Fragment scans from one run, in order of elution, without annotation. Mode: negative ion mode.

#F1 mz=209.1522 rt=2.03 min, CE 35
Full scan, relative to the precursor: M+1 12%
(209.1522 100) (97.0635 6) (68.9935 4) (183.1721 2) (166.9914 2)

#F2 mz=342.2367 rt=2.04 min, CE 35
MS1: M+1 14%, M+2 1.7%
(130.0849 100) (342.2365 61) (116.0693 61) (298.2474 37) (185.1634 32) (211.1429 20) (59.0118 15) (225.1586 12) (199.1792 12) (129.1009 12) (99.0064 10) (299.2532 8) (115.0853 8) (281.2463 7)

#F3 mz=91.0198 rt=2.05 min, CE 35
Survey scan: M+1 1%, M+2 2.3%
(74.9886 100) (91.0198 33) (75.9600 7) (59.9652 5) (75.9881 3)

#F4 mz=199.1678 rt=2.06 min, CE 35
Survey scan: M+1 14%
(199.1678 100) (156.1005 1) (99.0067 1)

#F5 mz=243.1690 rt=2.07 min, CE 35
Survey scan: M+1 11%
(243.1691 100) (130.0849 67) (199.1791 56) (129.1009 7) (182.1517 6) (200.1827 5) (82.0639 5) (131.0882 4) (227.0198 4) (113.0221 3) (225.1454 3) (181.1573 2) (226.0240 2) (226.1182 2)

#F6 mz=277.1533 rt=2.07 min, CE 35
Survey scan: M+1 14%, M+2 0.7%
(277.1533 100) (130.0849 73) (141.1008 41) (129.1008 22) (128.0329 16) (91.0531 15) (148.0411 9) (216.1368 8) (164.0690 6) (147.0425 5) (167.0804 4) (233.1627 3) (131.0885 2) (100.0288 2)

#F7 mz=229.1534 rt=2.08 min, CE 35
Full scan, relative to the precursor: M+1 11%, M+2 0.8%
(229.1534 100) (185.1634 56) (116.0693 41) (130.0849 14) (186.1669 7) (168.1368 3) (129.1009 3) (115.0854 2) (141.0644 2) (82.0637 2) (185.0545 2) (127.0852 2) (88.0380 2) (117.0724 1)

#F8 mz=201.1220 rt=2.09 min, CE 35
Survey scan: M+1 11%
(201.1222 100) (88.0381 64) (157.1321 55) (130.0849 17) (140.1055 8) (87.0541 6) (158.1359 5) (129.1006 4) (125.0946 3) (139.1104 3) (89.0413 3) (72.0431 2) (59.0117 2) (82.0639 2)

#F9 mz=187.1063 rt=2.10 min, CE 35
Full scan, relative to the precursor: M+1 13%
(187.1069 100) (143.1165 86) (130.0850 28) (125.0947 25) (74.0226 22) (88.0381 15) (116.0693 14) (126.0899 11) (73.0385 10) (144.1199 9) (58.0278 4) (82.0637 4) (59.0117 3)

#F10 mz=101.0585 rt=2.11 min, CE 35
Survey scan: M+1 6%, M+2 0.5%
(101.0585 100) (56.9936 1) (57.0325 1) (60.9911 1)

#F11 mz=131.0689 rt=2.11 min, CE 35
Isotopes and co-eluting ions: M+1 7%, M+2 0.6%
(85.0636 100) (131.0689 84) (99.0064 22) (86.0670 6) (88.0382 2) (55.0168 2) (69.0325 2)

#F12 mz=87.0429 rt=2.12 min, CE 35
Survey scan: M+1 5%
(87.0428 100)

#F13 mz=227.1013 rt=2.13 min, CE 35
(183.1114 100) (227.1017 58) (139.1104 18) (82.0276 16) (127.0852 16) (183.1478 12) (114.0536 12) (116.0693 6) (184.1157 5) (112.0382 5) (130.0851 4) (155.1162 4) (82.0634 3) (84.0426 3)

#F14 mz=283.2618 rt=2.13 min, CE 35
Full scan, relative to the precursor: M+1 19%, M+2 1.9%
(283.2618 100) (114.0535 2) (169.0952 1)

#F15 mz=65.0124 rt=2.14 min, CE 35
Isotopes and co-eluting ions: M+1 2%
(65.0124 100) (64.0046 1)

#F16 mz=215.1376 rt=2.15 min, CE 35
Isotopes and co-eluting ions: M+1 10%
(215.1378 100) (171.1478 58) (116.0693 40) (88.0381 10) (128.0329 6) (185.0541 6) (141.0645 5) (171.0746 5) (130.0848 4) (172.1515 4) (153.0645 4) (114.0534 4) (102.0536 3) (78.9567 3)

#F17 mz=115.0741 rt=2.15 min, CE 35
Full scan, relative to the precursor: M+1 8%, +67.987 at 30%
(115.0741 100) (83.0116 14) (71.0117 11) (71.0481 6) (59.0117 2) (74.0046 2)

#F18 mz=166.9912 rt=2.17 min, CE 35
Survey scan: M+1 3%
(68.9936 100) (166.9911 7)

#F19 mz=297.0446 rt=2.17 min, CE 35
(297.0444 100) (149.0070 82) (264.9821 42) (281.0135 27) (78.9568 10) (282.9928 9) (265.9820 8) (96.9674 6) (282.0128 5) (150.0065 4) (223.0265 4) (74.9885 3) (92.9986 3) (128.0327 2)

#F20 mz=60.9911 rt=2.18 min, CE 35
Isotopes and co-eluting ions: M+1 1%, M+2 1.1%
(60.9910 100)

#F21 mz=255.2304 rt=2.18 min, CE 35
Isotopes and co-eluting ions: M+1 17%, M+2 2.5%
(255.2305 100)

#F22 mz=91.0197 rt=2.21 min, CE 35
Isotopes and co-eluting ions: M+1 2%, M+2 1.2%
(74.9885 100) (91.0198 50) (75.9599 12) (59.9652 6) (75.9880 5)

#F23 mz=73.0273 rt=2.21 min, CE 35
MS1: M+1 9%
(73.0273 100) (57.9913 1)

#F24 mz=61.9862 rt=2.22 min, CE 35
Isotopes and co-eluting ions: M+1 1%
(60.9911 100) (61.9863 34)

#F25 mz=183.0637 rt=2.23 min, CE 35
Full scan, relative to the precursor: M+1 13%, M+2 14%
(139.0740 100) (183.0637 66) (140.0777 7)

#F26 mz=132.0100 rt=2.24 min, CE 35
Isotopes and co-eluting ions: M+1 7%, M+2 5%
(132.0099 100) (85.0636 79) (71.0117 41) (87.0064 37) (99.0063 21) (72.9908 20) (89.0220 8) (88.0381 8) (86.0669 7) (73.0272 7) (100.0094 5) (60.0343 5) (87.0428 4) (75.0065 4)

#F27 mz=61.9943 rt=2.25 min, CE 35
(60.9910 100) (61.9863 52)

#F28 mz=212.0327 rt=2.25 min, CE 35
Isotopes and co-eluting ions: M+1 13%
(212.0328 100) (64.9681 2) (148.1107 2) (63.9603 2) (146.0949 1) (78.9568 1) (140.9991 1) (96.9671 1) (113.9996 1) (136.0410 1) (169.0959 1) (147.9865 1) (92.0480 1) (156.0095 1)

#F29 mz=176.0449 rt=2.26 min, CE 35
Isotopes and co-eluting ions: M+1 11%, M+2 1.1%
(88.0381 100) (60.0345 34) (132.0552 31) (176.0453 26) (114.0173 18) (115.0013 15) (61.0185 15) (145.0594 7) (71.0117 6) (114.0448 6) (158.0346 6) (91.0481 5) (89.0412 5) (90.0448 5)

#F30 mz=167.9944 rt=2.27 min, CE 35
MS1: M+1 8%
(68.9936 100) (69.9969 3)

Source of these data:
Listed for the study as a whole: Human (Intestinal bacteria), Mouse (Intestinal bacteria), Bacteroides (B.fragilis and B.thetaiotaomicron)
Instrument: Thermo Q-Exactive HF
Treatment: 13C-labelled inulin tracer
Time: 24 h
Material: microbial cells
Method: HILIC-HRMS
Project: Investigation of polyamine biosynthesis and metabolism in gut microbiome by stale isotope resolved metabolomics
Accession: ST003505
